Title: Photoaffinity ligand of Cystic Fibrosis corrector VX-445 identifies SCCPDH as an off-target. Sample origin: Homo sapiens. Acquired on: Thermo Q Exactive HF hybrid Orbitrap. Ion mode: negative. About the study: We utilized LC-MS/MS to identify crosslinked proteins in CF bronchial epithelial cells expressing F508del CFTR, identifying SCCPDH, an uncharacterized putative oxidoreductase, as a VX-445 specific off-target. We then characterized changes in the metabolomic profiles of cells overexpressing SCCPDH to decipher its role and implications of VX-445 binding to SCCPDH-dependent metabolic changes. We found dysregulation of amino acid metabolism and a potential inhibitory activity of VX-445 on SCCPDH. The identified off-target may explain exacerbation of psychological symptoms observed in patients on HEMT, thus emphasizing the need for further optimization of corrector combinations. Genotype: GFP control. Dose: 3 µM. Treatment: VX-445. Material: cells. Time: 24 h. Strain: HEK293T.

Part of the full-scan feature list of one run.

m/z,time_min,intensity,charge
202.997,1.80,2.2e4,-
187.941,1.80,8.5e4,-
153.981,1.80,4.4e4,-
136.862,1.80,4.3e4,-
301.012,1.80,3.4e4,-
545.006,1.80,2.6e4,-
497.007,1.80,2.3e4,-
511.022,1.80,2.2e4,-
748.571,1.81,3.8e4,-
136.964,1.81,2.6e4,-
132.867,1.81,1.4e5,-
235.003,1.81,3.8e4,-
252.994,1.81,3.7e4,-
128.996,1.81,3.0e4,-
467.013,1.81,2.4e4,-
451.002,1.82,3.5e4,-
515.015,1.82,2.9e4,-
485.024,1.82,2.6e4,-
106.041,1.82,1.1e5,-
438.167,1.82,7.5e4,-
245.087,1.82,4.0e4,-
487.020,1.82,3.3e4,-
375.156,1.83,3.6e4,-
255.026,1.83,2.6e4,-
583.039,1.83,2.2e4,-
354.052,1.83,4.8e4,-
274.996,1.83,2.5e4,-
448.209,1.83,2.2e4,-
204.981,1.84,3.2e4,-
74.025,1.84,2.4e4,-
170.045,1.84,5.4e4,-
353.049,1.85,2.2e5,-
144.066,1.87,4.9e4,-
160.841,1.87,4.0e4,-
162.838,1.88,3.6e4,-
173.045,1.88,3.7e4,-
130.058,1.89,6.4e4,-
187.860,1.89,9.6e4,-
189.858,1.89,6.4e4,-
197.807,1.89,6.1e4,-
141.867,1.89,4.1e4,-
195.810,1.89,4.0e4,-
143.864,1.89,2.4e4,-
199.805,1.90,2.9e4,-
132.867,1.91,1.7e5,-
195.905,1.91,1.2e5,-
134.865,1.91,6.5e4,-
257.028,1.91,5.4e4,-
201.997,1.92,7.8e4,-
158.082,1.92,1.4e5,1
134.864,1.93,1.1e5,-
236.093,1.93,8.8e4,-
579.028,1.93,2.8e4,-
417.017,1.93,2.6e4,-
581.007,1.93,2.3e4,-
103.920,1.94,1.4e5,-
233.934,1.94,8.6e4,-
245.903,1.94,7.8e4,-
269.005,1.94,2.9e4,-
304.987,1.94,2.8e4,-
299.088,1.94,2.7e4,-
461.007,1.94,2.5e4,-
236.999,1.94,2.5e4,-
500.999,1.94,2.3e4,-
438.026,1.94,2.2e4,-
171.066,1.94,1.0e5,-
216.944,1.94,7.7e4,-
298.930,1.94,7.7e4,-
178.050,1.94,7.3e4,-
300.926,1.94,4.2e4,-
497.024,1.94,3.2e4,-
180.014,1.94,2.5e4,-
523.003,1.94,2.4e4,-
106.041,1.94,1.1e5,-
296.930,1.94,3.4e4,-
505.011,1.94,3.0e4,-
103.920,1.95,1.7e5,-
136.862,1.95,4.9e4,-
185.006,1.95,2.9e4,-
116.071,1.95,2.4e4,-
127.076,1.95,3.7e4,-
121.029,1.95,2.4e4,-
165.019,1.96,7.7e4,-
146.987,1.96,5.0e4,-
243.906,1.96,3.3e4,-
465.000,1.96,2.3e4,-
159.886,1.96,5.2e4,-
248.922,1.97,9.3e4,-
265.912,1.97,3.1e4,-
244.903,1.97,2.9e4,-
136.862,1.97,3.7e4,-
316.921,1.97,2.8e4,-
137.035,1.98,1.7e5,-
244.897,1.98,1.4e5,-
249.892,1.98,8.2e4,-
186.905,1.98,2.9e4,-
161.913,1.98,8.2e4,-
242.896,1.98,3.9e4,-
103.920,1.98,1.9e5,-
134.894,1.98,3.5e4,-
246.892,1.98,2.7e4,-
124.983,1.98,2.7e4,-
209.949,1.98,2.3e4,-
93.046,1.99,1.2e5,-
239.903,1.99,1.9e5,-
247.898,1.99,5.2e4,-
748.571,1.99,2.4e4,-
497.168,2.00,5.6e4,-
193.910,2.00,3.0e4,-
240.902,2.00,2.0e5,-
103.920,2.00,1.9e5,-
136.862,2.00,3.7e4,-
149.912,2.00,3.4e4,-
295.922,2.00,2.6e4,-
336.879,2.00,2.6e4,-
110.975,2.01,1.9e5,-
90.010,2.01,4.6e4,-
116.025,2.01,3.0e4,-
109.040,2.01,2.3e4,-
246.895,2.01,9.8e4,-
213.916,2.01,6.1e4,-
197.906,2.01,3.6e4,-
248.893,2.01,3.4e4,-
132.867,2.02,1.2e5,-
137.035,2.02,1.5e5,-
231.943,2.03,4.0e4,-
157.050,2.03,2.4e4,-
245.903,2.05,7.6e4,-
590.381,2.05,4.1e4,1
243.892,2.05,3.2e4,-
122.893,2.06,8.9e4,-
168.886,2.06,8.1e4,-
218.988,2.06,3.6e4,-
333.092,2.06,3.3e4,-
310.967,2.06,2.8e4,-
212.884,2.07,3.6e4,-
124.890,2.07,2.8e4,-
186.897,2.07,2.5e4,-
170.883,2.08,2.4e4,-
106.041,2.09,1.4e5,-
224.908,2.09,2.2e4,-
141.867,2.10,3.4e4,-
189.858,2.11,6.0e4,-
181.050,2.11,1.2e5,1
187.860,2.11,8.8e4,-
136.862,2.11,4.4e4,-
400.014,2.11,3.5e4,-
190.054,2.12,2.3e5,-
132.867,2.12,1.6e5,-
197.807,2.12,4.8e4,-
195.810,2.12,3.1e4,-
303.081,2.12,4.9e4,-
332.096,2.13,3.4e4,-
307.095,2.13,3.3e4,-
322.077,2.13,2.9e4,-
152.116,2.13,2.8e4,-
370.995,2.13,2.7e4,-
188.092,2.14,1.3e5,-
146.081,2.14,4.1e4,-
286.091,2.14,5.7e4,-
246.095,2.14,2.3e4,-
437.214,2.15,1.1e5,1
445.200,2.15,3.4e4,-
254.080,2.15,2.3e4,-
135.010,2.15,6.6e4,-
88.040,2.15,3.7e4,-
106.040,2.15,9.7e4,-
288.107,2.15,9.3e4,-
243.103,2.15,7.5e4,-
80.965,2.15,4.4e4,-
226.089,2.16,2.5e4,-
103.040,2.17,9.5e4,-
135.010,2.17,9.0e4,-
331.117,2.17,5.2e4,-
287.110,2.17,4.1e4,-
332.114,2.17,6.6e4,-
129.036,2.17,3.0e4,-
216.054,2.18,3.7e4,-
136.862,2.18,2.7e4,-
217.050,2.19,5.2e4,-
222.025,2.19,2.5e4,-
133.009,2.20,3.8e4,-
87.009,2.21,3.5e4,-
205.020,2.21,2.3e4,-
219.030,2.21,2.9e4,-
129.020,2.22,5.1e4,-
329.190,2.22,3.0e4,-
130.016,2.22,1.8e5,-
177.018,2.22,8.4e4,-
161.006,2.22,2.9e4,-
173.027,2.22,2.2e4,-
219.027,2.22,1.3e5,-
89.005,2.22,1.1e5,-
201.022,2.22,7.5e4,-
217.034,2.22,7.4e4,-
230.014,2.22,2.7e4,-
176.038,2.23,1.1e5,-
220.026,2.23,4.9e4,-
164.983,2.23,2.5e4,-
136.862,2.23,2.3e4,-
